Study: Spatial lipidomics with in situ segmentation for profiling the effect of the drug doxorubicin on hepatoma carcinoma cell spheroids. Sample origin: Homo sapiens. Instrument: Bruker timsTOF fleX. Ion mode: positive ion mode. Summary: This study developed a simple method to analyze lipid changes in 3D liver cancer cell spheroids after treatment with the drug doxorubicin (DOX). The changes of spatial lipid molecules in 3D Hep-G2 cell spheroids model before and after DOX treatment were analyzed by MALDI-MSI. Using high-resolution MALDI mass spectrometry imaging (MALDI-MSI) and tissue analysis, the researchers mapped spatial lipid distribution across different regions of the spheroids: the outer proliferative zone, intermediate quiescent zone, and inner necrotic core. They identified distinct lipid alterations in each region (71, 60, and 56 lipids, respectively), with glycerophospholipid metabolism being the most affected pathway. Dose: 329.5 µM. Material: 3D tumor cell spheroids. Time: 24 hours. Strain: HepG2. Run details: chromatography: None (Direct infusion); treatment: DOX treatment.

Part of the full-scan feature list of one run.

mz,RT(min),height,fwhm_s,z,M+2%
786.590,9.61,1.1e4,1,1,-
758.560,9.61,1.0e4,0,1,-
273.036,9.63,1.5e4,0,1,-
273.035,9.64,1.6e4,0,1,-
361.967,9.64,5.4e3,0,1,-
273.036,9.65,1.8e4,0,1,-
361.967,9.65,8.2e3,0,1,9
184.070,9.65,7.8e3,0,-,-
433.233,9.66,8.3e3,1,1,-
274.270,9.66,4.2e3,2,-,-
361.967,9.66,1.6e4,1,1,6
344.965,9.66,6.0e3,1,1,-
247.085,9.67,5.6e3,1,1,-
357.973,9.67,5.5e3,1,1,-
348.066,9.67,4.6e3,0,1,-
395.111,9.68,4.6e3,1,1,-
496.715,9.68,6.1e3,0,-,-
382.821,9.68,6.0e3,0,-,-
381.813,9.68,4.8e3,0,-,-
754.526,9.70,7.2e3,2,1,-
732.544,9.71,2.1e4,0,1,26
782.557,9.71,1.3e4,2,1,-
786.591,9.71,1.2e4,1,1,-
758.560,9.71,1.2e4,1,1,-
273.036,9.71,1.1e4,0,1,-
706.529,9.71,7.4e3,0,1,10
808.573,9.71,6.7e3,2,1,-
784.571,9.71,5.0e3,1,1,-
810.587,9.71,4.0e3,2,1,-
457.013,9.71,4.3e3,0,-,-
273.036,9.72,1.3e4,0,1,-
780.542,9.72,5.2e3,3,-,-
273.036,9.73,1.3e4,0,1,-
395.111,9.73,4.0e3,1,1,-
382.821,9.73,1.4e4,0,1,-
381.813,9.73,8.7e3,0,-,-
457.014,9.73,6.2e3,0,-,-
496.715,9.73,1.6e4,0,1,-
495.708,9.73,4.9e3,0,-,-
706.529,9.74,4.0e3,0,1,-
786.590,9.76,8.6e3,1,1,-
758.560,9.76,8.2e3,1,1,-
733.548,9.76,4.8e3,1,-,-
273.036,9.77,8.7e3,1,1,-
184.070,9.80,1.9e4,0,-,-
361.967,9.80,7.5e3,0,-,-
361.968,9.80,9.0e3,0,-,-
273.036,9.81,1.6e4,0,1,-
361.967,9.81,8.0e3,0,-,-
184.070,9.81,7.2e3,0,-,-
760.575,9.81,4.7e3,0,1,-
361.968,9.81,1.8e4,0,1,7
184.070,9.81,8.5e3,0,-,-
344.965,9.81,6.9e3,0,-,-
732.544,9.81,6.8e3,0,-,-
760.575,9.81,6.6e3,0,1,-
357.973,9.81,6.3e3,0,-,-
247.085,9.81,5.0e3,0,-,-
433.233,9.81,4.7e3,1,-,-
786.591,9.81,4.6e3,0,-,-
758.560,9.81,4.2e3,0,-,-
361.967,9.83,8.2e3,1,1,-
357.973,9.83,5.2e3,0,1,-
273.035,9.83,1.9e4,1,1,2
395.111,9.83,4.6e3,1,1,-
273.036,9.85,1.1e4,0,1,-
361.968,9.85,4.6e3,0,1,7
760.575,9.85,1.8e4,1,1,15
732.544,9.85,1.6e4,1,1,24
786.591,9.85,1.1e4,1,1,-
758.560,9.85,9.3e3,1,1,-
706.529,9.85,4.7e3,1,1,12
273.036,9.86,6.9e3,0,-,-
273.036,9.87,8.7e3,0,-,-
754.526,9.88,7.4e3,2,-,-
808.573,9.88,6.4e3,2,1,-
783.561,9.88,6.3e3,2,1,-
780.542,9.88,4.8e3,2,1,-
782.558,9.88,1.3e4,2,-,-
273.036,9.88,1.2e4,1,-,-
760.575,9.90,1.3e4,2,1,15
754.526,9.90,6.5e3,1,-,-
706.529,9.90,4.2e3,1,1,14
457.014,9.90,6.0e3,0,-,-
732.545,9.91,1.2e4,1,1,-
273.036,9.91,8.1e3,1,1,-
758.560,9.91,6.9e3,1,1,-
808.573,9.91,5.1e3,1,-,-
780.541,9.91,4.2e3,1,-,-
786.591,9.93,8.3e3,1,-,-
273.035,9.94,1.2e4,1,1,-
395.111,9.94,4.0e3,1,1,-
361.967,9.95,6.0e3,0,1,7
184.070,9.96,2.1e4,0,1,-
760.574,9.96,9.0e3,0,1,-
786.590,9.96,4.7e3,0,1,25
433.233,9.96,4.2e3,0,1,-
247.084,9.96,4.2e3,0,-,-
361.967,9.96,1.5e4,0,1,7
732.544,9.96,7.6e3,0,1,20
357.973,9.96,6.0e3,0,-,-
344.965,9.96,5.8e3,0,1,-
758.560,9.96,5.0e3,0,1,-
759.563,9.99,4.4e3,1,-,-
361.967,9.99,9.3e3,1,1,9
433.233,9.99,5.4e3,1,1,-
274.270,9.99,3.9e3,1,1,-
786.590,9.99,1.0e4,1,1,-
758.560,9.99,8.8e3,1,-,-
760.575,10.03,1.8e4,1,1,13
732.544,10.03,1.6e4,1,1,24
758.560,10.03,1.0e4,1,1,-
706.529,10.03,4.9e3,1,1,-
782.557,10.03,1.4e4,1,1,30
754.526,10.03,7.5e3,1,1,-
808.573,10.03,6.6e3,1,1,-
780.542,10.03,4.9e3,1,1,-
395.111,10.03,4.0e3,0,-,-
366.104,10.04,1.3e4,0,1,-
273.035,10.04,7.5e3,0,1,-
273.035,10.05,7.2e3,0,-,-
395.111,10.05,4.3e3,0,1,-
760.575,10.06,1.6e4,1,1,-
273.036,10.06,8.9e3,1,1,-
706.529,10.06,5.3e3,1,1,12
782.557,10.06,1.2e4,1,1,-
754.526,10.06,8.3e3,1,1,-
732.545,10.07,1.4e4,1,1,-
786.591,10.07,8.4e3,1,-,-
758.560,10.07,7.8e3,1,1,-
780.542,10.07,5.3e3,1,1,-
808.573,10.07,6.2e3,2,1,-
787.594,10.08,5.0e3,1,-,-
273.036,10.10,1.4e4,0,1,-
357.973,10.11,4.2e3,0,1,22
361.967,10.12,9.9e3,1,1,8
732.544,10.12,9.7e3,1,1,-
786.591,10.12,7.1e3,1,-,-
761.579,10.12,4.7e3,1,1,-
344.965,10.12,4.4e3,1,-,-
361.967,10.14,1.1e4,1,1,-
433.233,10.14,5.9e3,1,1,-
344.965,10.14,4.3e3,1,-,-
274.270,10.14,4.2e3,1,-,-
395.111,10.15,4.9e3,1,-,-
808.573,10.15,5.9e3,2,-,-
754.526,10.16,7.1e3,1,1,-
760.575,10.17,1.8e4,1,1,14
732.544,10.17,1.5e4,1,-,-
786.591,10.17,9.8e3,2,1,-
758.560,10.17,8.5e3,2,1,-
706.529,10.17,4.8e3,1,-,-
783.561,10.17,4.6e3,1,-,-
780.542,10.17,4.6e3,1,1,-
366.104,10.18,8.8e3,1,-,-
273.036,10.18,7.6e3,0,1,-
733.548,10.18,7.3e3,0,-,-
780.542,10.18,4.6e3,2,1,-
759.563,10.18,4.4e3,0,-,-
782.557,10.20,1.3e4,2,-,-
457.014,10.21,4.9e3,0,-,-
395.111,10.21,4.0e3,1,-,-
273.036,10.21,5.3e3,1,-,-
273.036,10.26,1.7e4,0,-,-
361.967,10.30,1.5e4,0,1,5
344.965,10.30,5.1e3,1,1,4
250.916,10.30,6.0e3,0,-,-
433.233,10.30,4.3e3,2,1,-
786.591,10.31,1.0e4,1,1,-
395.111,10.32,4.1e3,1,1,-
760.575,10.32,1.8e4,1,1,11
732.545,10.32,1.4e4,2,1,24
782.558,10.32,1.2e4,1,1,-
758.560,10.32,8.3e3,2,-,-
754.526,10.32,6.5e3,1,1,-
808.573,10.32,5.9e3,2,-,-
780.542,10.32,3.9e3,1,-,-
706.529,10.32,4.7e3,1,1,11
754.526,10.33,9.6e3,2,1,-
808.573,10.33,7.8e3,2,1,-
733.548,10.33,5.0e3,2,-,-
780.542,10.33,5.0e3,2,-,-
457.014,10.34,4.2e3,0,-,-
395.111,10.34,4.6e3,1,1,-
273.036,10.34,9.6e3,1,1,-
782.557,10.35,1.3e4,2,1,27
786.591,10.35,6.2e3,2,-,-
758.560,10.35,5.9e3,2,-,-
782.557,10.37,1.3e4,1,1,-
754.526,10.37,9.6e3,1,1,-
706.529,10.38,4.0e3,1,1,-
780.542,10.38,5.4e3,1,1,-
760.575,10.38,1.4e4,2,1,-
732.545,10.38,1.2e4,1,1,-
786.590,10.38,9.5e3,1,1,27
758.560,10.38,7.6e3,1,1,-
273.035,10.39,8.8e3,1,1,-
395.111,10.39,4.1e3,1,1,4
808.573,10.39,6.3e3,1,-,-
366.104,10.41,1.7e4,1,1,3
395.111,10.41,4.2e3,1,-,-
357.973,10.41,5.6e3,0,1,-
761.579,10.42,5.2e3,1,-,-
732.545,10.42,9.9e3,1,-,-
433.233,10.43,4.3e3,2,-,-
361.967,10.45,1.3e4,0,1,6
344.965,10.45,5.2e3,0,1,-
457.014,10.46,5.1e3,0,-,-
758.560,10.47,8.0e3,1,1,-
808.573,10.47,6.3e3,1,1,-
780.542,10.47,4.5e3,1,1,-
273.036,10.48,1.5e4,1,1,-
786.591,10.48,8.8e3,1,1,-
761.579,10.48,7.6e3,2,-,-
361.968,10.48,5.0e3,0,1,-
760.575,10.48,1.8e4,1,-,-
732.545,10.48,1.4e4,1,-,-
706.529,10.48,5.0e3,1,1,-
734.557,10.48,3.9e3,1,1,-
273.036,10.49,1.1e4,0,1,-
395.111,10.49,5.1e3,1,1,-
273.036,10.51,1.5e4,1,1,4
273.036,10.52,1.1e4,0,1,-
760.575,10.52,1.8e4,1,1,14
782.557,10.52,1.3e4,3,1,-
706.529,10.52,5.5e3,1,1,12
734.557,10.52,4.5e3,1,1,8
788.605,10.52,4.0e3,0,1,13
732.544,10.54,1.5e4,1,1,-
786.590,10.54,1.0e4,1,1,-
758.560,10.54,1.0e4,1,1,-
754.526,10.54,8.6e3,4,1,-
273.036,10.54,8.4e3,1,1,-
808.573,10.54,6.6e3,3,1,-
780.541,10.54,4.9e3,2,1,-
457.014,10.54,6.6e3,0,-,-
395.111,10.56,4.6e3,2,-,-
433.233,10.57,6.7e3,0,1,10
527.152,10.57,4.9e3,2,-,-
361.967,10.59,7.1e3,3,1,7
273.035,10.64,1.2e4,1,1,-
382.820,10.64,8.8e3,1,-,-
381.813,10.64,6.1e3,1,-,-
706.529,10.64,4.4e3,1,1,-
273.035,10.64,7.5e3,0,1,-
732.544,10.66,1.4e4,1,1,-
758.559,10.66,8.6e3,1,1,-
761.579,10.66,7.3e3,1,1,-
784.571,10.66,4.4e3,1,1,-
395.111,10.67,4.3e3,1,-,-
273.036,10.68,8.8e3,0,1,-
782.557,10.68,1.3e4,1,1,-
754.526,10.68,8.7e3,1,1,-
706.529,10.68,4.1e3,1,1,12
732.544,10.70,1.1e4,1,1,-
786.590,10.70,9.5e3,1,1,29
758.560,10.70,7.9e3,1,1,-
780.542,10.70,5.4e3,1,1,-
760.575,10.70,1.5e4,1,1,12
808.573,10.70,8.1e3,1,1,-
273.036,10.71,1.5e4,0,1,-
395.111,10.72,7.6e3,1,1,4
283.066,10.72,4.3e3,0,1,-
261.084,10.72,4.2e3,1,-,-
273.036,10.72,2.0e4,1,1,-
527.152,10.74,4.8e3,2,-,-
361.967,10.75,7.0e3,2,1,8
433.233,10.75,4.7e3,1,1,-
273.035,10.79,7.7e3,1,1,-
755.530,10.80,3.9e3,3,-,-
496.716,10.81,1.9e4,0,1,-
382.820,10.81,1.8e4,0,1,-
381.813,10.81,1.0e4,0,-,-
495.708,10.81,5.8e3,0,-,-
246.806,10.81,4.1e3,0,-,-
360.701,10.81,4.0e3,0,-,-
364.810,10.81,3.9e3,0,-,-
732.544,10.81,2.2e4,0,1,16
760.575,10.81,2.2e4,0,1,12
273.036,10.81,1.7e4,0,1,3
758.560,10.81,1.3e4,0,1,-
786.590,10.81,1.2e4,0,1,25
754.526,10.81,8.7e3,3,-,-
808.573,10.81,7.0e3,2,1,-
706.528,10.81,5.6e3,0,1,9
780.541,10.81,5.0e3,2,1,-
784.571,10.81,4.8e3,0,1,-
704.514,10.81,4.4e3,0,1,-
782.557,10.82,1.4e4,3,1,-
273.035,10.84,8.4e3,0,1,-
760.575,10.85,1.3e4,1,1,-
808.572,10.85,5.4e3,1,1,-
780.542,10.85,3.9e3,1,1,-
732.544,10.85,1.1e4,1,1,-
786.590,10.86,8.3e3,1,-,-
758.560,10.86,6.4e3,1,1,-
273.035,10.87,1.6e4,0,-,-
367.106,10.87,6.6e3,1,-,-
261.084,10.87,4.1e3,1,1,7
395.111,10.88,7.1e3,0,-,-
283.066,10.88,4.7e3,0,-,-
395.111,10.89,8.6e3,0,1,3
527.152,10.89,5.9e3,1,1,-
239.103,10.89,3.9e3,1,1,-
501.115,10.89,3.9e3,1,-,-
273.035,10.89,1.7e4,1,1,-
361.967,10.90,7.9e3,2,-,-
357.973,10.90,4.5e3,1,-,-
361.967,10.92,8.7e3,0,1,7
247.085,10.92,5.5e3,0,1,-
433.233,10.92,4.9e3,0,1,-
357.973,10.92,4.6e3,0,1,16
348.066,10.92,4.2e3,0,-,-
496.715,10.92,7.7e3,1,1,-
760.575,10.93,1.1e4,1,1,13
732.544,10.93,1.0e4,1,1,25
758.560,10.93,6.4e3,1,1,-
808.573,10.93,4.8e3,1,1,-
786.590,10.94,6.9e3,1,1,-
782.557,10.94,7.0e3,2,1,-
754.526,10.95,4.6e3,1,1,-
382.821,10.96,6.2e3,1,-,-
273.036,10.96,1.5e4,1,1,3
496.715,10.96,1.2e4,0,-,-
495.708,10.96,4.7e3,0,-,-
361.967,10.97,4.7e3,1,1,7
760.575,10.97,2.0e4,1,1,13
758.560,10.97,1.2e4,1,1,-
786.590,10.97,1.1e4,1,1,26
754.526,10.97,8.8e3,1,-,-
780.541,10.97,5.8e3,1,1,-
706.528,10.97,5.1e3,1,1,11
732.544,10.97,1.9e4,1,1,19
784.571,10.97,4.1e3,1,1,-
457.014,10.97,4.7e3,0,-,-
273.035,10.99,5.4e3,0,-,-
367.106,11.00,4.0e3,0,-,-
782.557,11.00,1.1e4,2,1,-
760.575,11.00,1.8e4,1,1,14
732.544,11.00,1.6e4,1,1,20
758.560,11.00,8.8e3,2,1,-
787.594,11.00,5.6e3,1,1,27
706.529,11.00,4.6e3,1,1,-
808.573,11.01,6.3e3,2,-,-
786.591,11.01,1.1e4,1,-,-
273.036,11.02,1.8e4,0,1,-
361.967,11.03,7.3e3,1,1,8
527.152,11.04,6.5e3,1,1,7
395.111,11.04,7.0e3,1,1,5
361.967,11.08,4.6e3,1,1,-
273.036,11.08,2.1e4,1,1,-
732.544,11.08,1.0e4,2,1,25
761.579,11.08,5.9e3,2,-,-
786.590,11.08,7.1e3,2,1,-
758.560,11.08,6.6e3,2,1,-
760.575,11.10,1.3e4,2,-,-
782.557,11.10,7.8e3,2,1,-
808.573,11.10,5.0e3,2,1,-
754.526,11.10,4.7e3,2,1,-
273.035,11.12,1.1e4,1,1,-
457.014,11.12,4.0e3,0,-,-
395.111,11.13,4.3e3,1,-,-
754.526,11.13,6.9e3,1,-,-
782.557,11.14,1.3e4,1,1,-
273.036,11.14,8.6e3,1,1,-
760.575,11.14,1.9e4,3,1,13
732.544,11.14,1.3e4,3,1,-
758.559,11.14,8.6e3,1,-,-
706.529,11.14,4.3e3,3,1,16
808.572,11.16,7.3e3,2,1,-
780.542,11.16,5.1e3,2,1,-
786.590,11.17,9.9e3,1,1,-
361.967,11.19,5.6e3,1,1,9
433.233,11.19,4.1e3,1,1,11
239.103,11.20,4.5e3,2,1,6
527.152,11.21,5.3e3,2,1,-
395.111,11.23,7.5e3,3,1,4
273.036,11.26,1.8e4,0,1,-
760.575,11.26,1.4e4,1,1,-
732.545,11.26,1.1e4,1,1,28
786.590,11.26,8.7e3,0,1,-
758.560,11.26,6.4e3,0,1,-
706.529,11.26,4.2e3,1,-,-
273.036,11.27,7.8e3,0,1,-
760.575,11.28,1.4e4,2,1,13
732.545,11.28,1.3e4,1,1,-
782.558,11.28,1.1e4,2,1,-
786.591,11.28,8.8e3,1,1,-
758.560,11.28,7.8e3,1,1,-
754.526,11.28,7.7e3,1,-,-
808.573,11.28,6.1e3,2,1,-
780.542,11.29,4.4e3,2,1,-
273.036,11.29,8.6e3,1,1,-
198.994,11.29,3.9e3,0,-,-
395.111,11.29,4.8e3,1,1,5
273.036,11.31,1.1e4,0,1,3
382.821,11.31,8.1e3,0,-,-
496.716,11.31,5.1e3,0,-,-
381.813,11.31,4.8e3,0,-,-
786.591,11.32,1.1e4,1,1,27
